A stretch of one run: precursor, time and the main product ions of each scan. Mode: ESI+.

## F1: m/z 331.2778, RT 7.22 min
107.084 18
150.171 20
161.061 28
181.059 29
207.049 19
233.068 17
239.209 17
239.239 100
249.041 16
252.076 21
253.205 24
257.214 26
259.093 17
260.219 17
277.092 24
293.169 10
294.189 18
295.203 23
313.181 26
313.276 68
315.225 14
315.278 16
316.272 20
329.229 23

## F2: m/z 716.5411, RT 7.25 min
133.082 6
174.067 5
177.111 7
178.114 5
240.156 7
293.219 5
309.265 5
330.323 7
362.982 6
419.219 6
439.887 6
485.742 5
510.321 5
517.267 5
539.408 5
553.294 6
567.957 5
575.361 5
581.209 7
619.631 9
623.214 6
633.449 11
634.459 6
641.304 8
692.479 5
699.518 12
700.494 5
700.515 6
704.655 6
707.684 6
708.952 6
712.422 6
713.394 5
714.910 7
716.546 100

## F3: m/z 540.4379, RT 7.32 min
89.056 3
107.071 4
117.089 3
133.086 35
134.114 3
135.143 3
141.163 3
163.123 4
177.110 19
223.156 3
239.148 4
241.252 3
261.070 2
283.165 3
283.258 12
285.279 13
286.275 6
312.290 2
321.212 4
325.270 3
327.199 19
329.303 7
340.245 3
367.238 3
393.193 3
418.374 3
433.893 3
435.365 4
441.163 2
465.146 3
480.375 3
523.417 70
524.419 28
525.414 4
538.550 3
540.444 100

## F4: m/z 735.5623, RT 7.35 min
339.323 3
379.280 100
380.286 26
381.286 5
615.449 5
705.482 3
731.488 7
732.494 19
732.941 2
733.497 12
733.669 2

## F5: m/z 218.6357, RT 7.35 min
93.079 27
136.927 33
159.082 24
185.029 28
217.102 100
217.132 24

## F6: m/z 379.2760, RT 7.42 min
184.003 4
197.051 14
223.154 11
278.092 6
337.162 20
374.057 13
377.185 11
379.281 100

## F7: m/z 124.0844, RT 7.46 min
124.035 28
124.087 100

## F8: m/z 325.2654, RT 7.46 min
254.788 4
272.888 12
312.896 15
314.762 4
323.257 16
323.681 14
325.269 100

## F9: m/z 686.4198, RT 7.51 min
97.068 35
127.075 40
133.085 77
140.149 24
155.102 30
171.097 21
177.112 37
233.068 29
257.119 22
277.158 27
286.155 30
299.150 31
299.292 20
305.153 33
310.288 24
311.291 100
312.295 71
337.109 37
340.320 22
426.932 32
429.177 20
430.789 24
431.347 26
484.486 29
487.952 29
490.279 24
613.138 23
618.766 22
623.392 28
627.342 20
629.472 26
632.842 24
639.339 23
683.433 23
684.481 19

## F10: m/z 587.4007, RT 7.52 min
99.087 55
133.081 74
189.041 73
190.117 69
207.049 49
216.922 40
219.117 65
267.094 58
271.265 55
311.291 93
311.334 67
313.227 48
351.249 77
375.198 54
378.224 71
397.235 45
401.065 77
401.839 39
419.217 61
434.216 64
501.334 41
507.363 41
531.247 75
539.901 76
541.143 83
554.353 42
571.392 51
584.870 72
585.265 50
585.382 100
585.450 48
585.876 47

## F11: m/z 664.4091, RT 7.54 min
125.061 5
133.087 6
136.058 6
207.018 5
215.132 8
254.145 6
283.259 5
298.310 4
309.284 7
311.289 23
327.197 5
373.254 7
385.212 7
395.266 7
409.764 8
485.288 6
493.272 6
500.862 4
541.421 5
580.335 7
584.199 9
618.469 6
620.381 8
630.952 4
648.464 6
652.047 4
661.483 16
661.940 5
662.313 5
662.377 8
662.446 10
662.499 17
662.568 6
664.415 100

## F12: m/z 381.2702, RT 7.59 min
118.083 8
199.171 13
214.250 14
254.142 16
280.168 7
311.000 9
332.297 8
339.315 7
362.255 10
363.214 14
379.170 6
381.273 100

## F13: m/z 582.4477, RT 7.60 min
117.091 6
145.080 5
177.117 5
233.079 6
246.857 4
271.241 7
277.108 7
283.263 100
284.264 28
297.276 5
311.281 5
311.313 8
341.233 5
351.304 4
371.307 3
376.866 4
393.347 6
416.275 5
446.739 5
483.027 3
532.373 6
535.351 5
537.728 6
565.420 13
566.432 13
567.299 9
569.312 6
580.252 5

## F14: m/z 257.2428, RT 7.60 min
89.059 24
95.090 14
103.075 28
104.974 7
111.112 9
115.073 12
117.091 23
153.125 11
185.155 14
201.187 16
238.913 7
239.094 7
239.142 11
248.930 10
251.909 8
253.922 5
257.245 100

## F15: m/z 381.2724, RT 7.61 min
127.071 8
158.995 1
167.082 5
214.254 4
221.021 5
277.088 5
291.268 3
308.818 5
313.264 7
320.117 3
331.209 4
357.796 3
358.088 7
363.302 4
379.282 4
381.275 100

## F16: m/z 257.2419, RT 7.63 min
83.088 71
89.062 100
147.068 81
148.977 77
183.154 43
214.105 94
215.894 80
220.866 53
221.191 39
226.911 16
239.160 75
239.227 64
240.231 80

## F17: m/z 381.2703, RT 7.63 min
95.085 61
170.110 45
183.079 56
189.043 72
214.255 100
269.161 43
328.828 51
354.869 35
356.842 41
363.761 48
375.939 24
379.285 44

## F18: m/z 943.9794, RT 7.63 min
199.171 6
247.111 10
269.216 7
270.261 7
301.887 7
367.283 5
369.138 9
471.161 7
482.346 7
491.206 7
605.387 8
606.890 10
611.148 6
614.713 6
657.373 6
660.643 8
662.049 7
686.602 5
694.161 9
701.496 9
720.966 5
723.889 6
745.500 8
772.403 7
800.251 11
808.967 12
812.276 7
838.578 6
842.293 10
846.708 9
881.557 8
902.009 6
927.296 9
939.658 5
941.699 5
943.989 100

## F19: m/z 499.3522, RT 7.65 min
101.055 76
123.113 51
164.149 32
166.090 72
199.164 100
221.983 13
225.205 49
263.258 54
271.159 60
271.275 9
278.911 61
300.889 25
309.269 52
311.295 51
336.203 85
361.172 23
368.865 48
416.705 12
416.987 84
420.821 65
434.220 56
443.352 54
449.211 77
479.121 38
480.394 36
496.327 67
496.864 75
497.302 36
497.378 65

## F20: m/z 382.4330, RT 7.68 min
128.942 47
156.977 54
176.996 49
214.251 100
215.263 55
239.242 50
242.196 48
294.282 63
338.347 39
341.189 63
341.233 51
361.193 48
363.766 66
380.861 54

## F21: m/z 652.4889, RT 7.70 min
89.066 10
133.110 8
147.116 8
173.062 8
173.145 7
184.885 9
192.184 6
213.114 8
281.133 5
283.232 5
307.233 11
309.277 100
309.325 7
310.276 29
321.212 6
337.306 7
339.300 10
357.327 6
370.363 6
441.361 5
449.172 12
501.294 5
512.322 6
561.365 7
570.338 5
613.343 10
617.080 6
635.479 17
637.432 6
649.406 21
650.408 7
650.546 7

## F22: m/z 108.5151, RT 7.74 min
99.510 100
100.512 93

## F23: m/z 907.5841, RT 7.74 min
199.168 2
282.249 1
286.171 1
309.272 1
367.324 2
371.100 1
390.857 1
475.274 2
485.294 2
507.319 1
512.771 2
558.773 1
565.391 1
601.465 1
617.338 1
669.451 1
707.441 1
731.645 1
735.435 2
736.456 2
786.014 1
806.086 2
817.584 1
818.905 1
835.611 2
836.953 1
842.638 1
877.547 5
877.914 1
878.559 1
879.542 1
887.242 1
892.683 1
904.501 1
904.575 1
907.596 100

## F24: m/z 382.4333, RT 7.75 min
129.086 50
157.100 40
181.047 34
197.129 44
212.238 38
213.159 37
214.245 66
215.037 43
215.256 49
239.181 52
249.057 37
279.107 38
324.311 20
337.165 37
338.343 48
338.831 41
356.189 56
357.200 59
358.191 36
358.228 59
359.193 100
363.314 33
380.413 19

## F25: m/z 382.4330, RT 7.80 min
115.084 40
125.133 32
143.017 28
212.233 26
214.251 100
263.070 23
315.231 21
336.405 24
338.344 24
342.196 24
360.963 25
364.292 35

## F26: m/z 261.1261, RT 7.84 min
156.895 50
188.124 100
220.901 91
224.133 16
237.886 49
243.137 80

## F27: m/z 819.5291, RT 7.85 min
133.081 9
178.107 10
184.997 11
283.253 7
313.805 7
348.315 8
383.280 5
395.157 7
397.050 5
424.199 6
448.265 4
456.966 5
505.193 4
508.198 3
594.792 7
709.138 4
740.426 4
749.545 5
761.970 9
773.756 5
774.219 6
786.559 4
789.434 4
789.494 8
799.007 4
816.402 3
816.491 4
816.591 3
817.543 3
819.540 100

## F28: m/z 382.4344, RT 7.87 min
100.071 10
109.102 16
280.277 3
282.112 10
283.131 16
311.274 3
339.173 8
344.784 7
382.439 100

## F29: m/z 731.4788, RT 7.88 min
133.086 2
152.038 1
155.095 1
199.172 1
228.199 2
311.292 1
446.208 1
449.239 1
455.243 1
481.265 1
499.256 1
500.802 1
504.737 1
526.293 1
531.306 2
537.302 1
551.328 1
559.337 1
583.713 1
587.355 1
588.393 1
603.349 1
630.683 1
633.202 1
642.021 1
647.417 1
660.441 1
670.018 1
688.021 1
695.122 1
702.427 1
713.003 1
722.454 1
729.174 1
729.466 3
731.489 100

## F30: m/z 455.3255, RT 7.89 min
90.977 48
143.104 58
157.099 100
251.158 56
284.822 57
297.168 87
297.218 87
320.862 49
365.307 43
375.342 80
393.398 16
426.842 68
435.280 66
450.819 12
453.218 57
453.326 55

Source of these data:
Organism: Homo sapiens
Acquired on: maXis
Method: C18 reverse phase, ESI positive, maXis
Clinical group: healthy
Extract: ethanol-water 1:1
Material: facial skin swab
Project: Shiseido skin samples
MassIVE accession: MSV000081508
